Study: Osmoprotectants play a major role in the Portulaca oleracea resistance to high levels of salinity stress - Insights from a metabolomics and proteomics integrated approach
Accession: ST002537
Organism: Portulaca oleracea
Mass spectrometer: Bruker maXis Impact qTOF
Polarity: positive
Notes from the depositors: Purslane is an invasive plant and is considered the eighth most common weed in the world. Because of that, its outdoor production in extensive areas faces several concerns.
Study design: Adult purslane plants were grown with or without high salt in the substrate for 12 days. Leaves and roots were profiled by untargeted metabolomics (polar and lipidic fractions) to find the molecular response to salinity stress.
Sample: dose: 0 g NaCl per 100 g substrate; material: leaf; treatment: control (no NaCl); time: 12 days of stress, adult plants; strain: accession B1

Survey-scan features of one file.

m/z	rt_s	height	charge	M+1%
312.363	6	3.2e3	-	-
289.214	6	3.0e3	-	-
370.222	6	2.9e3	-	-
562.431	6	2.9e3	-	-
738.535	6	2.8e3	-	-
590.425	6	2.8e3	-	-
388.394	6	2.8e3	-	-
309.169	6	2.6e3	-	-
502.373	6	2.6e3	-	-
332.331	6	2.5e3	-	-
308.032	6	2.5e3	-	-
546.400	6	2.4e3	-	-
634.452	6	2.4e3	-	-
300.289	6	2.3e3	-	-
356.352	6	2.3e3	-	-
398.302	6	2.2e3	-	-
435.361	6	2.0e3	-	-
340.394	6	2.0e3	-	-
298.274	6	1.9e3	-	-
299.161	6	1.5e4	1	18
297.240	6	8.6e3	-	-
352.897	6	4.8e3	-	-
301.141	6	4.5e3	-	-
292.191	6	4.4e3	-	-
301.215	6	3.9e3	1	23
315.155	6	3.7e3	-	-
303.230	6	3.5e3	-	-
854.810	6	3.3e3	-	-
312.253	6	3.1e3	-	-
718.835	6	2.7e3	-	-
317.173	6	2.1e3	-	-
371.226	6	1.9e3	-	-
430.913	7	7.8e4	1	7
446.887	7	1.6e4	-	-
838.836	7	1.3e4	1	19
702.862	7	1.1e4	-	-
294.938	7	1.1e4	-	-
974.810	7	1.0e4	-	-
566.888	7	8.7e3	-	-
551.631	7	7.2e3	1	25
